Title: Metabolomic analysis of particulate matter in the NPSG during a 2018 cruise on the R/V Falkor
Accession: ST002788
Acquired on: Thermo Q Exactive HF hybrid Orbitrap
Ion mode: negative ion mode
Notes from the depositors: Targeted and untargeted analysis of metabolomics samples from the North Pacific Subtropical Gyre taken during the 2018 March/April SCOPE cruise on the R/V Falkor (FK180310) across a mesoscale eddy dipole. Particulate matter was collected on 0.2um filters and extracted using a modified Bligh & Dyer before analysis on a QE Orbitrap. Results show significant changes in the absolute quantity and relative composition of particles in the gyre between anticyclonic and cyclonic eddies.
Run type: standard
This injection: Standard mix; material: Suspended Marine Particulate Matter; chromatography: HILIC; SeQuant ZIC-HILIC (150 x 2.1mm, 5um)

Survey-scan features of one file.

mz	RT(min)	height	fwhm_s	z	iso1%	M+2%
68.013	9.09	6.8e5	4	-	-	-
66.009	9.09	6.7e5	6	-	-	-
131.035	9.09	6.6e5	14	-	-	-
136.051	9.09	6.2e5	4	-	-	-
163.062	9.09	5.9e5	5	-	-	-
81.045	9.09	5.5e5	5	-	-	-
60.869	9.14	6.0e5	19	-	-	-
90.970	9.17	1.4e6	98	-	-	-
134.981	9.21	1.4e6	20	-	-	-
60.983	9.21	9.0e5	9	-	-	-
339.904	9.21	6.0e5	70	-	-	-
61.017	9.24	5.3e5	8	-	-	-
60.869	9.35	5.6e5	5	-	-	-
65.013	9.37	5.2e5	4	-	-	-
134.981	9.38	1.4e6	14	-	-	-
164.038	9.44	6.8e5	13	-	-	-
60.967	9.49	6.2e5	4	-	-	-
383.115	9.52	2.2e6	14	1	18	-
118.040	9.52	6.8e5	4	-	-	-
131.035	9.52	6.4e5	6	-	-	-
120.056	9.52	5.6e5	5	-	-	-
106.040	9.53	6.7e6	5	1	5	-
107.035	9.53	2.3e6	4	-	-	-
109.040	9.53	1.6e6	4	-	-	-
83.024	9.53	1.5e6	4	-	-	-
132.056	9.53	1.3e6	5	-	-	-
145.051	9.53	1.0e6	5	-	-	-
91.029	9.53	9.7e5	5	-	-	-
60.983	9.53	9.4e5	14	-	-	-
65.013	9.53	6.2e5	4	-	-	-
136.051	9.53	5.5e5	4	-	-	-
134.035	9.53	5.4e5	4	-	-	-
148.051	9.53	5.3e5	5	-	-	-
135.029	9.64	2.0e6	12	1	6	-
60.983	9.65	7.6e5	9	-	-	-
134.981	9.67	1.5e6	10	-	-	-
145.051	9.68	1.0e6	4	-	-	-
68.013	9.68	6.0e5	4	-	-	-
65.013	9.68	5.7e5	4	-	-	-
60.870	9.70	6.1e5	7	-	-	-
106.040	9.80	5.2e6	5	-	-	-
83.024	9.80	1.5e6	5	-	-	-
68.013	9.80	5.7e5	5	-	-	-
65.013	9.80	5.5e5	4	-	-	-
107.035	9.94	1.5e6	4	-	-	-
132.056	9.94	1.0e6	5	-	-	-
145.051	9.94	6.8e5	4	-	-	-
134.981	9.95	1.7e6	9	-	-	-
403.556	9.97	8.8e5	29	-	-	-
60.983	9.98	9.8e5	13	-	-	-
60.870	10.00	5.6e5	8	-	-	-
254.698	10.01	5.4e5	33	-	-	-
106.040	10.04	4.4e6	14	-	-	-
61.001	10.04	8.6e5	5	-	-	-
61.000	10.10	8.9e5	7	-	-	-
106.040	10.13	5.0e6	3	-	-	-
65.013	10.13	5.2e5	3	-	-	-
83.024	10.21	1.1e6	7	-	-	-
125.017	10.22	7.6e5	13	-	-	-
88.039	10.22	5.1e5	11	-	-	-
60.983	10.25	1.0e6	19	-	-	-
107.035	10.27	1.4e6	4	-	-	-
109.040	10.27	1.2e6	4	-	-	-
145.051	10.27	5.9e5	4	-	-	-
154.061	10.30	7.8e5	18	-	-	-
130.050	10.31	6.4e5	13	-	-	-
60.869	10.31	5.9e5	23	-	-	-
171.006	10.37	5.5e5	13	-	-	-
318.096	10.37	5.5e5	11	-	-	-
106.040	10.39	4.7e6	14	-	-	-
83.024	10.39	1.2e6	11	-	-	-
134.981	10.42	1.7e6	22	-	-	-
76.990	10.48	2.2e6	178	-	-	-
133.984	10.48	1.6e6	131	-	-	-
109.040	10.48	1.2e6	17	-	-	-
205.071	10.48	9.8e5	99	1	10	-
145.051	10.48	6.5e5	14	-	-	-
148.051	10.48	5.6e5	4	-	-	-
92.024	10.48	5.1e5	4	-	-	-
60.983	10.61	1.0e6	17	-	-	-
60.869	10.61	5.5e5	5	-	-	-
288.120	10.63	2.1e6	13	-	-	-
61.115	10.63	5.9e5	21	-	-	-
60.982	10.66	7.2e5	5	-	-	-
134.981	10.69	1.7e6	5	-	-	-
173.045	10.75	1.0e6	16	-	-	-
140.965	10.78	8.4e5	13	-	-	-
60.983	10.81	9.8e5	14	-	-	-
145.061	10.81	6.0e5	13	-	-	-
341.109	10.84	2.5e6	13	-	-	-
134.981	10.84	1.8e6	7	-	-	-
61.002	10.85	7.1e5	5	-	-	-
60.869	10.87	5.5e5	10	-	-	-
134.981	10.88	1.9e6	12	-	-	-
60.983	10.97	9.1e5	20	-	-	-
60.967	10.97	5.6e5	5	-	-	-
61.001	10.99	7.8e5	7	-	-	-
190.974	11.02	1.7e6	506	-	-	-
155.999	11.14	7.0e5	298	-	-	-
133.984	11.15	1.7e6	61	-	-	-
61.995	11.20	8.4e6	1287	-	-	-
192.972	11.21	7.3e5	235	-	-	-
134.981	11.24	1.8e6	13	-	-	-
191.975	11.24	6.4e5	305	-	-	-
74.993	11.26	1.5e7	827	-	-	-
132.983	11.26	6.7e6	675	-	-	-
61.001	11.26	6.0e5	8	-	-	-
60.983	11.29	9.8e5	13	-	-	-
134.981	11.30	1.7e6	5	-	-	-
83.024	11.32	1.6e6	4	-	-	-
109.040	11.32	1.3e6	5	-	-	-
65.013	11.32	7.2e5	5	-	-	-
92.024	11.32	5.2e5	6	-	-	-
106.040	11.33	4.2e6	5	-	-	-
107.035	11.33	1.7e6	6	-	-	-
132.056	11.33	8.7e5	5	-	-	-
91.029	11.33	7.2e5	9	-	-	-
145.051	11.33	6.1e5	7	-	-	-
60.983	11.41	8.2e5	7	-	-	-
60.870	11.41	6.3e5	27	-	-	-
106.040	11.44	4.7e6	8	-	-	-
145.051	11.44	5.9e5	9	-	-	-
188.056	11.45	3.8e6	11	1	8	-
131.082	11.50	7.1e5	12	-	-	-
306.077	11.51	9.1e5	13	-	-	-
174.088	11.53	5.7e5	12	-	-	-
76.990	11.54	2.4e6	155	-	-	-
146.045	11.57	6.5e5	12	-	-	-
134.981	11.59	1.9e6	4	-	-	-
134.046	11.66	6.9e5	13	-	-	-
134.981	11.69	1.8e6	7	-	-	-
60.983	11.69	9.1e5	17	-	-	-
75.993	11.81	2.1e6	238	-	-	-
134.981	11.84	1.7e6	6	-	-	-
133.984	11.84	1.6e6	27	1	5	-
353.060	11.86	8.3e5	23	1	11	-
60.983	11.87	9.9e5	9	-	-	-
132.029	11.95	5.1e5	13	-	-	-
134.981	11.99	1.7e6	7	-	-	-
156.029	11.99	1.1e6	11	-	-	-
267.048	11.99	8.1e5	14	-	-	-
60.870	12.02	5.5e5	32	-	-	-
106.040	12.08	5.1e6	4	-	-	-
107.035	12.08	1.6e6	5	-	-	-
109.040	12.08	1.2e6	4	-	-	-
83.024	12.08	1.1e6	4	-	-	-
145.051	12.08	6.4e5	6	-	-	-
133.984	12.10	1.5e6	115	-	-	-
221.972	12.11	5.8e5	15	-	-	-
60.983	12.20	9.4e5	6	-	-	-
134.981	12.23	1.7e6	18	1	16	-
117.018	12.25	2.1e6	13	1	4	5
60.869	12.32	6.3e5	5	-	-	-
60.967	12.34	6.0e5	16	-	-	-
60.983	12.37	9.1e5	12	-	-	-
145.013	12.40	1.4e6	5	-	-	-
61.001	12.44	8.6e5	8	-	-	-
60.967	12.53	5.2e5	11	-	-	-
134.981	12.55	1.6e6	17	-	-	-
131.035	12.55	7.4e5	6	-	-	-
130.040	12.55	6.3e5	8	-	-	-
157.051	12.55	5.9e5	5	-	-	-
118.040	12.55	5.7e5	9	-	-	-
61.017	12.55	5.4e5	5	-	-	-
147.029	12.56	8.3e5	38	-	-	-
109.040	12.59	1.4e6	15	-	-	-
60.983	12.61	9.0e5	11	-	-	-
68.013	12.65	5.8e5	8	-	-	-
106.040	12.73	6.2e6	5	-	-	-
107.035	12.73	2.2e6	6	-	-	-
83.024	12.73	2.0e6	4	-	-	-
109.040	12.73	2.0e6	5	-	-	-
134.981	12.73	1.6e6	10	-	-	-
91.029	12.73	9.5e5	14	-	-	-
65.013	12.73	6.7e5	5	-	-	-
82.029	12.73	6.5e5	5	-	-	-
92.024	12.73	5.8e5	14	-	-	-
81.045	12.73	5.6e5	5	-	-	-
60.982	12.73	5.5e5	9	-	-	-
163.062	12.73	5.3e5	4	-	-	-
115.003	12.80	6.6e5	10	-	-	-
106.040	12.83	5.1e6	10	-	-	-
107.035	12.83	1.9e6	4	-	-	-
132.056	12.83	1.2e6	11	-	-	-
60.983	12.83	8.9e5	14	-	-	-
145.051	12.83	8.7e5	5	-	-	-
120.056	12.83	5.8e5	14	-	-	-
148.051	12.83	5.4e5	5	-	-	-
121.051	12.83	5.3e5	5	-	-	-
61.001	12.86	7.1e5	9	-	-	-
148.961	13.00	1.1e6	700	-	-	-
61.001	13.03	1.1e6	55	-	-	-
103.003	13.04	7.3e5	20	-	-	-
133.013	13.09	2.5e6	7	-	-	-
75.993	13.09	1.7e6	23	-	-	-
133.013	13.16	2.0e6	8	1	6	-
134.981	13.24	1.6e6	52	-	-	-
60.983	13.25	9.2e5	6	-	-	-
289.116	13.30	6.3e5	12	-	-	-
60.967	13.43	6.9e5	7	-	-	-
61.017	13.43	5.9e5	6	-	-	-
60.983	13.45	9.6e5	6	-	-	-
61.001	13.51	5.4e5	5	-	-	-
60.983	13.53	9.2e5	5	-	-	-
60.869	13.57	5.4e5	9	-	-	-
60.983	13.62	6.7e5	7	-	-	-
61.002	13.68	6.5e5	6	-	-	-
130.040	13.72	5.2e5	4	-	-	-
76.990	13.75	2.1e6	32	-	-	-
75.993	13.75	1.9e6	65	-	-	-
107.035	13.78	2.3e6	7	-	-	-
83.024	13.78	1.9e6	4	-	-	-
109.040	13.78	1.8e6	6	-	-	-
91.029	13.78	1.1e6	4	-	-	-
145.051	13.78	9.6e5	6	-	-	-
68.013	13.78	6.5e5	5	-	-	-
92.024	13.78	6.3e5	4	-	-	-
65.013	13.78	6.1e5	5	-	-	-
82.029	13.78	5.4e5	4	-	-	-
136.051	13.78	5.3e5	7	-	-	-
122.035	13.78	5.2e5	7	-	-	-
76.990	13.80	2.0e6	76	-	-	-
61.001	13.81	8.9e5	6	-	-	-
60.869	13.81	5.4e5	9	-	-	-
96.959	13.83	1.3e6	5	-	-	-
259.023	13.86	5.7e5	15	-	-	-
60.983	13.89	8.7e5	8	-	-	-
60.869	13.93	5.9e5	11	-	-	-
134.981	14.10	1.5e6	86	-	-	-
61.017	14.11	5.6e5	15	-	-	-
60.967	14.11	5.5e5	8	-	-	-
136.939	14.17	5.9e5	29	-	-	-
96.959	14.22	3.5e6	32	-	-	-
60.983	14.23	9.7e5	22	-	-	-
106.040	14.25	6.1e6	11	1	6	-
109.040	14.25	1.9e6	5	-	-	-
132.056	14.25	1.2e6	11	-	-	-
145.051	14.25	1.0e6	5	-	-	-
68.013	14.25	7.2e5	5	-	-	-
92.024	14.25	6.5e5	9	-	-	-
122.035	14.25	6.2e5	8	-	-	-
148.051	14.25	5.8e5	11	-	-	-
105.045	14.25	5.6e5	10	-	-	-
82.029	14.25	5.6e5	4	-	-	-
60.870	14.25	5.5e5	16	-	-	-
121.051	14.25	5.5e5	11	-	-	-
163.062	14.25	5.5e5	4	-	-	-
134.035	14.25	5.3e5	11	-	-	-
96.959	14.47	1.4e6	9	-	-	-
60.983	14.47	9.1e5	16	-	-	-
140.965	14.49	1.8e6	4	-	-	-
133.984	14.49	1.4e6	46	-	-	-
100.984	14.49	9.2e5	4	-	-	-
172.976	14.49	7.1e5	4	-	-	-
61.017	14.52	6.5e5	5	-	-	-
106.040	14.57	5.3e6	9	-	-	-
107.035	14.57	2.1e6	7	-	-	-
132.056	14.57	9.9e5	13	-	-	-
145.051	14.57	8.9e5	9	-	-	-
83.024	14.58	1.8e6	5	-	-	-
109.040	14.58	1.5e6	8	-	-	-
65.013	14.58	9.5e5	4	-	-	-
60.983	14.58	8.9e5	12	-	-	-
68.013	14.58	7.0e5	5	-	-	-
92.024	14.58	5.8e5	8	-	-	-
129.018	14.64	1.7e6	14	-	-	-
173.008	14.66	4.7e6	14	-	-	-
85.028	14.67	8.5e5	14	-	-	-
60.008	14.76	1.5e6	625	-	-	-
60.983	14.78	9.8e5	13	-	-	-
75.993	14.81	1.7e6	54	-	-	-
60.967	14.88	6.2e5	7	-	-	-
68.013	14.91	6.4e5	5	-	-	-
60.983	15.00	9.7e5	24	-	-	-
132.056	15.05	1.3e6	9	1	11	-
83.024	15.06	1.9e6	8	-	-	-
68.013	15.06	7.2e5	7	-	-	-
65.013	15.06	6.6e5	11	-	-	-
91.029	15.09	1.0e6	15	-	-	-
120.056	15.09	5.9e5	9	-	-	-
148.051	15.09	5.5e5	9	-	-	-
130.040	15.09	5.4e5	8	-	-	-
60.981	15.09	5.3e5	5	-	-	-
106.040	15.11	5.7e6	9	-	-	-
145.051	15.11	9.5e5	9	-	-	-
76.990	15.15	2.0e6	75	-	-	-
61.017	15.29	5.3e5	6	-	-	-
94.979	15.33	1.9e6	21	-	-	-
133.984	15.36	1.3e6	44	-	-	-
60.983	15.36	8.9e5	6	-	-	-
65.013	15.41	5.9e5	16	-	-	-
106.040	15.52	6.8e6	18	1	6	-
107.035	15.52	2.7e6	13	-	-	-
109.040	15.52	2.1e6	16	-	-	-
145.051	15.52	1.1e6	13	-	-	-
68.013	15.52	7.8e5	15	-	-	-
131.035	15.52	7.0e5	6	-	-	-
136.051	15.52	6.5e5	16	-	-	-
121.051	15.52	6.2e5	6	-	-	-
81.045	15.52	5.7e5	14	-	-	-
118.040	15.52	5.5e5	6	-	-	-
82.029	15.52	5.4e5	14	-	-	-
61.017	15.55	5.2e5	10	-	-	-
94.979	15.56	1.8e6	14	-	-	-
134.981	15.59	1.4e6	34	-	-	-
60.983	15.59	9.4e5	15	-	-	-
60.870	15.61	6.8e5	17	-	-	-
75.993	15.65	1.9e6	39	-	-	-
94.979	15.70	2.0e6	5	-	-	-
61.001	15.71	7.2e5	8	-	-	-
133.984	15.77	1.2e6	210	-	-	-
60.870	15.82	5.7e5	14	-	-	-
61.001	15.86	8.2e5	9	-	-	-
60.983	15.88	9.0e5	13	-	-	-
61.996	15.88	7.9e5	1283	-	-	-
65.013	15.98	8.7e5	6	-	-	-
92.024	15.98	5.4e5	5	-	-	-
90.970	16.03	3.0e6	412	-	-	-
61.017	16.04	6.9e5	7	-	-	-
60.967	16.07	6.4e5	9	-	-	-
94.979	16.18	1.9e6	18	-	-	-
60.983	16.21	9.5e5	25	-	-	-
60.967	16.24	6.4e5	9	-	-	-
68.013	16.33	6.9e5	29	-	-	-
107.035	16.35	2.7e6	16	-	-	-
145.051	16.35	1.1e6	5	-	-	-
131.035	16.35	7.4e5	5	-	-	-
148.051	16.35	7.1e5	24	-	-	-
134.035	16.35	5.5e5	25	-	-	-
134.981	16.36	1.3e6	28	-	-	-
75.993	16.45	1.7e6	95	-	-	-
76.990	16.48	1.9e6	97	-	-	-
60.983	16.48	1.0e6	7	-	-	-
94.979	16.50	1.8e6	17	-	-	-
122.035	16.51	5.9e5	24	-	-	-
60.983	16.56	9.8e5	11	-	-	-
107.035	16.57	1.5e6	5	-	-	-
134.981	16.59	1.4e6	93	-	-	-
60.967	16.59	5.3e5	11	-	-	-
61.017	16.60	5.6e5	9	-	-	-
65.013	16.63	7.6e5	24	-	-	-
136.051	16.63	6.4e5	9	-	-	-
163.062	16.63	5.5e5	17	-	-	-
94.979	16.66	1.7e6	5	-	-	-
120.056	16.66	5.3e5	43	-	-	-
60.982	16.78	8.2e5	6	-	-	-
60.869	16.93	6.0e5	10	-	-	-
60.981	17.00	7.0e5	6	-	-	-
62.996	17.12	6.1e6	654	-	-	-
61.001	17.12	1.2e6	106	-	-	-
60.983	17.16	1.0e6	24	-	-	-
60.981	17.21	5.9e5	6	-	-	-
83.024	17.22	2.6e6	13	-	-	-
109.040	17.22	2.4e6	15	1	6	-
68.013	17.22	1.1e6	12	-	-	-
92.024	17.22	8.9e5	20	-	-	-
66.009	17.22	7.1e5	5	-	-	-
82.029	17.22	6.5e5	13	-	-	-
65.013	17.24	6.9e5	13	-	-	-
94.979	17.31	1.7e6	14	-	-	-
60.983	17.31	1.0e6	6	-	-	-
61.001	17.33	7.5e5	12	-	-	-
60.983	17.36	8.8e5	5	-	-	-
60.869	17.37	6.1e5	11	-	-	-
94.979	17.39	1.6e6	19	-	-	-
60.983	17.48	1.0e6	12	-	-	-
60.983	17.65	1.0e6	15	-	-	-
94.979	17.78	1.6e6	13	-	-	-
60.869	17.78	5.6e5	10	-	-	-
60.967	17.83	6.4e5	6	-	-	-
94.979	17.90	1.6e6	4	-	-	-
109.040	17.98	2.3e6	9	-	-	-
134.981	17.98	1.1e6	21	-	-	-
136.051	17.98	7.5e5	8	-	-	-
82.029	17.98	6.9e5	5	-	-	-
60.983	18.01	9.9e5	15	-	-	-
61.002	18.01	5.8e5	8	-	-	-
60.967	18.02	6.8e5	5	-	-	-
76.990	18.04	1.8e6	9	-	-	-
94.979	18.04	1.6e6	8	-	-	-
61.017	18.04	7.3e5	6	-	-	-
60.983	18.11	1.0e6	11	-	-	-
60.870	18.13	5.2e5	15	-	-	-
65.013	18.24	6.8e5	16	-	-	-
60.967	18.24	5.4e5	12	-	-	-
61.017	18.33	5.9e5	16	-	-	-
134.981	18.36	1.1e6	8	-	-	-
60.983	18.39	8.6e5	20	-	-	-
60.870	18.46	6.3e5	28	-	-	-
134.981	18.54	1.1e6	10	-	-	-
109.040	18.56	2.7e6	37	1	6	-
83.024	18.56	2.4e6	28	-	-	-
68.013	18.56	1.3e6	7	-	-	-
65.013	18.56	9.8e5	5	-	-	-
92.024	18.56	9.2e5	16	-	-	-
122.035	18.56	8.3e5	16	-	-	-
66.009	18.56	6.6e5	15	-	-	-
107.024	18.56	5.5e5	15	-	-	-
60.983	18.57	9.0e5	12	-	-	-
145.051	18.68	1.0e6	16	-	-	-
